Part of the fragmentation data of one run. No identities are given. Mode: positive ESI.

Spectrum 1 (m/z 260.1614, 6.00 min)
# Mass,Relative %
260.163,100.0
249.098,23.6
247.158,10.9
247.117,12.2
233.060,13.1
232.101,11.4
231.140,14.4
229.079,10.5
223.085,10.5
215.082,13.5
203.114,42.4
200.930,10.9
182.104,14.4
174.091,17.0
158.995,10.9
154.069,11.4
133.013,11.4
85.103,12.2

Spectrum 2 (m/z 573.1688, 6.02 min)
# Mass,Relative %
573.171,100.0
570.902,11.8
570.842,9.6
570.324,6.5
521.789,5.1
419.285,6.1
404.097,5.0
385.192,5.1
381.087,6.1
371.161,5.0
366.152,6.1
365.137,7.1
319.189,5.3
265.212,5.1
258.119,5.0
133.090,5.4
129.091,5.1
95.089,6.2

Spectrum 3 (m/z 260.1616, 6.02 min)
# Mass,Relative %
260.162,100.0
256.895,4.6
255.015,19.8
249.102,47.3
247.117,17.6
243.207,10.7
239.195,19.1
233.069,9.9
231.148,13.7
207.051,14.5
203.111,44.3
188.978,19.1
174.091,24.4
173.053,13.7
151.026,16.8
113.071,13.0

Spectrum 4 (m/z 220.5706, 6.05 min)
# Mass,Relative %
215.021,100.0
209.068,26.7
204.967,18.7
204.158,24.7
203.107,20.0
200.050,16.7
197.012,72.0
191.058,20.7
191.020,20.0
187.996,24.0
180.972,24.7
178.979,23.3
175.110,18.0
163.068,17.3
161.096,42.7
160.986,20.0
106.037,18.7
105.034,70.7

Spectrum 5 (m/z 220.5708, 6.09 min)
# Mass,Relative %
218.067,19.1
215.022,87.7
212.143,21.1
209.069,46.6
200.031,18.1
197.011,23.5
193.018,12.7
183.999,12.3
183.098,17.2
179.001,25.5
169.019,12.7
163.075,16.7
161.093,13.7
160.975,15.2
113.060,14.7
106.037,16.2
105.035,100.0
98.107,14.2

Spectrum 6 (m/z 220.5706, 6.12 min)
# Mass,Relative %
219.034,18.3
219.014,17.7
218.072,23.7
216.021,16.6
215.024,100.0
209.134,18.9
209.102,14.2
209.065,16.6
197.013,45.6
179.008,36.1
178.976,14.2
163.076,29.6
161.992,18.3
160.989,25.4
146.974,16.6
114.062,17.2
106.033,27.2
105.034,78.1

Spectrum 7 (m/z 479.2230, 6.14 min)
# Mass,Relative %
479.224,100.0
477.349,9.4
477.260,6.2
476.855,13.0
462.296,8.3
447.258,6.2
407.208,13.0
391.176,6.6
303.164,6.4
283.085,6.2
282.310,10.0
219.981,6.2
219.052,7.0
205.013,7.0
203.066,7.0
173.153,8.9
165.091,8.5
161.065,6.2

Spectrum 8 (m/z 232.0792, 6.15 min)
# Mass,Relative %
230.039,18.3
219.011,13.4
218.066,18.3
215.020,45.1
209.067,45.1
200.059,12.8
199.018,13.4
198.018,18.9
197.977,10.4
197.012,37.8
178.996,13.4
163.075,21.9
160.989,48.2
135.081,12.2
112.992,18.9
106.041,22.6
105.034,100.0
101.062,21.9

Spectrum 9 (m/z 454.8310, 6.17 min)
# Mass,Relative %
454.835,100.0
444.852,24.0
430.236,24.0
429.253,17.9
409.999,19.0
369.839,17.9
336.236,19.0
327.194,18.4
304.146,16.8
301.094,20.7
271.141,17.9
260.212,17.9
243.204,19.6
187.143,17.3
173.097,17.3
155.104,18.4
113.057,18.4
85.101,17.3

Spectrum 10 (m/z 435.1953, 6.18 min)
# Mass,Relative %
435.200,100.0
432.825,6.7
404.334,7.0
403.166,7.0
394.152,6.1
365.178,5.8
363.178,30.3
355.182,6.1
340.203,6.5
337.176,10.1
337.121,5.8
327.184,5.8
278.095,10.6
231.052,6.3
201.165,6.5
159.118,6.3
99.042,7.9
81.027,6.1

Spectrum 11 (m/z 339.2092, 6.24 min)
# Mass,Relative %
339.213,100.0
321.153,9.8
319.193,7.3
299.121,7.3
289.134,20.3
287.116,12.3
270.123,8.4
261.155,12.1
249.100,19.9
232.130,18.9
231.091,10.0
223.127,9.6
203.110,57.5
203.068,7.8
202.104,7.5
183.095,8.4
175.097,11.0
134.019,8.4

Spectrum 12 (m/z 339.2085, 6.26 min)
# Mass,Relative %
339.212,100.0
290.128,7.9
289.127,7.5
285.701,8.1
283.162,8.7
271.132,7.9
252.152,7.3
249.106,7.5
233.100,7.9
232.132,11.1
209.070,7.3
207.106,7.9
203.110,32.6
191.060,11.3
188.062,7.3
174.092,12.8
174.058,7.7
173.040,9.3

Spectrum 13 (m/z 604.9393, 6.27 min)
# Mass,Relative %
583.430,30.4
572.400,31.3
454.320,40.9
442.428,39.1
402.458,36.5
397.821,40.0
376.031,33.9
374.318,33.0
339.718,47.0
339.215,59.1
316.292,33.9
310.348,49.5
219.179,29.6
177.113,63.4
175.096,39.1
133.085,76.5
124.080,31.3
89.059,100.0

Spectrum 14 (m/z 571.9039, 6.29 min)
# Mass,Relative %
571.909,100.0
569.444,4.8
561.414,8.3
560.961,3.6
410.281,5.7
398.830,3.9
375.197,3.7
335.258,4.0
317.743,3.6
310.343,4.8
305.179,4.2
278.187,3.9
261.162,4.0
251.125,3.6
227.202,5.1
159.120,4.0
133.085,8.2
89.061,8.5

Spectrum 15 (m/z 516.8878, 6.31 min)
# Mass,Relative %
491.833,32.0
418.354,25.0
402.354,32.8
388.336,22.9
386.361,19.7
374.319,27.1
372.346,21.3
360.305,24.2
346.292,29.1
322.220,17.6
318.773,19.7
311.346,20.5
310.346,36.5
288.251,18.0
221.167,18.4
177.112,43.0
133.087,100.0
89.060,31.6

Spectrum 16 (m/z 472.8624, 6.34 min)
# Mass,Relative %
472.863,49.4
442.415,60.3
439.820,32.9
432.362,51.8
430.395,43.9
410.280,34.1
388.343,34.7
375.805,32.3
374.325,56.1
360.308,38.4
344.313,34.1
332.280,48.8
310.347,43.3
278.197,32.3
244.223,34.1
177.115,32.9
133.086,100.0
89.060,81.1

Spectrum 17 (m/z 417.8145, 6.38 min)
# Mass,Relative %
415.271,100.0
400.406,70.5
400.223,88.6
396.296,72.7
383.181,68.2
379.204,72.7
366.171,75.0
342.115,77.3
310.348,65.9
292.183,65.9
283.253,61.4
257.153,70.5
253.180,68.2
199.144,61.4
189.043,81.8
164.130,63.6
133.084,97.7
99.113,77.3

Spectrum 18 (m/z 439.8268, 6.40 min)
# Mass,Relative %
439.830,100.0
434.182,12.7
429.836,12.7
422.345,17.4
418.340,15.3
417.380,12.3
391.188,12.3
366.246,19.9
340.329,13.6
287.268,12.3
283.256,12.3
254.164,13.6
222.152,14.0
207.134,11.9
186.142,11.9
133.089,12.3
102.092,11.9
97.066,16.1

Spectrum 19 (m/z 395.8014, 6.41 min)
# Mass,Relative %
395.805,100.0
384.813,28.2
374.904,33.1
349.265,25.8
333.183,25.8
327.111,28.2
324.674,21.0
271.079,28.2
227.203,22.6
195.102,21.8
194.082,26.6
191.136,19.4
177.116,21.8
157.019,26.6
133.088,25.8
129.053,19.4
95.091,19.4
89.059,22.6

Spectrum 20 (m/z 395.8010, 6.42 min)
# Mass,Relative %
395.805,100.0
386.715,24.5
379.247,26.4
359.900,30.2
355.189,26.4
350.413,34.9
310.353,28.3
309.161,31.1
307.193,29.2
285.170,28.3
271.151,47.2
215.015,28.3
195.130,34.0
147.119,32.1
113.056,25.5
109.102,30.2
103.086,34.0
102.100,25.5

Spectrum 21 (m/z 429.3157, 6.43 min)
# Mass,Relative %
429.317,100.0
420.286,7.4
416.396,7.9
405.300,7.4
403.790,6.7
399.173,6.7
383.167,8.6
345.202,6.9
324.324,9.7
310.346,8.6
273.221,8.1
255.104,8.8
251.075,6.7
248.014,7.2
245.106,7.2
159.115,6.9
146.907,6.7
133.077,7.2

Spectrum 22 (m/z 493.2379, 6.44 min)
# Mass,Relative %
493.241,100.0
491.310,3.4
483.871,3.1
446.291,3.1
422.224,8.3
421.222,13.2
379.255,3.0
377.694,3.9
377.214,2.8
375.804,4.2
349.201,5.9
333.278,3.2
307.113,4.1
295.156,3.8
294.148,2.8
257.071,2.8
213.116,3.4
170.119,3.4

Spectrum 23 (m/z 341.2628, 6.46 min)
# Mass,Relative %
335.186,71.8
332.192,79.5
318.709,69.2
308.168,64.1
297.175,64.1
281.155,100.0
261.219,69.2
261.045,48.7
253.105,97.4
226.153,71.8
197.112,82.0
181.037,53.8
173.129,66.6
163.078,84.6
155.039,61.5
141.071,76.9
105.034,74.4
105.016,69.2

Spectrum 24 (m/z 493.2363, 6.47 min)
# Mass,Relative %
493.240,100.0
491.509,6.0
491.253,3.9
422.223,13.5
421.221,18.8
419.347,4.2
366.145,3.7
349.116,3.7
338.193,3.4
299.035,4.4
293.134,4.3
277.142,3.4
269.099,4.6
223.130,4.3
159.118,3.6
99.044,4.4
89.063,5.4
85.103,4.3

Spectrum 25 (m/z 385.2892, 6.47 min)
# Mass,Relative %
385.292,100.0
383.264,4.5
375.734,4.7
370.157,5.7
369.254,4.3
345.228,4.1
344.307,4.3
337.197,4.9
284.158,4.1
282.285,4.5
264.065,4.7
262.173,6.8
235.086,4.9
216.109,9.6
213.107,7.0
197.065,5.5
190.130,4.7
127.110,4.3

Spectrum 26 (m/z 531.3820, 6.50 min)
# Mass,Relative %
531.387,100.0
529.362,4.3
528.402,3.3
471.306,4.4
437.249,3.3
436.704,4.3
425.790,3.3
396.904,3.7
373.236,3.2
371.258,3.6
368.741,4.2
324.882,3.2
305.245,3.2
282.164,3.9
242.286,3.6
233.081,4.0
227.148,3.8
170.160,3.7

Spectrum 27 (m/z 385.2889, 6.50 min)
# Mass,Relative %
385.291,100.0
377.729,52.7
377.221,20.9
374.226,23.6
351.300,24.5
273.201,25.5
267.093,23.6
249.048,30.0
237.121,29.1
237.078,27.3
233.069,20.9
227.109,30.0
218.996,24.5
208.996,20.0
197.135,28.2
193.015,24.5
180.049,23.6
179.139,20.0

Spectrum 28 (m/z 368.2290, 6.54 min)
# Mass,Relative %
368.232,100.0
347.173,20.9
339.226,9.6
327.076,9.3
307.138,12.8
289.132,14.0
280.177,10.5
251.185,12.2
232.128,19.5
209.073,14.8
205.109,9.0
203.112,19.2
199.069,9.3
193.154,9.6
174.089,9.0
173.049,10.5
93.078,9.0
89.059,15.7

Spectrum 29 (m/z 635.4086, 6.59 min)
# Mass,Relative %
635.413,100.0
517.183,3.8
441.838,3.0
411.307,3.1
395.299,3.0
384.235,3.0
327.195,3.3
319.203,6.0
318.706,3.5
290.128,3.0
280.181,3.4
258.881,3.0
243.142,3.1
203.152,3.1
141.090,2.9
139.082,3.4
97.064,3.7
83.085,3.1

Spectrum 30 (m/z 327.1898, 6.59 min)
# Mass,Relative %
327.194,63.9
307.078,41.9
302.092,37.2
289.087,34.9
284.232,38.4
249.064,83.7
248.050,32.6
247.049,100.0
246.077,41.9
232.110,33.7
209.027,36.0
207.015,36.0
203.090,34.9
189.009,32.6
186.224,34.9
184.201,40.7
160.985,34.9
98.983,43.0

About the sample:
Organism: Homo sapiens
MS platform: maXis
Preparation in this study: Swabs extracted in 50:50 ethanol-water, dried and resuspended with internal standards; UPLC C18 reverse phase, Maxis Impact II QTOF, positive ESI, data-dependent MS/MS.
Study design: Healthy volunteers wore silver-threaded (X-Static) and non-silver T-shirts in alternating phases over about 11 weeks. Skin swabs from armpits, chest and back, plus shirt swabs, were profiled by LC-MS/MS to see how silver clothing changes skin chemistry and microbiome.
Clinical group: healthy
Time: Week 4
Material: skin swab, armpit
Method: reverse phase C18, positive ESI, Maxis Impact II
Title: Lululemon clothes study
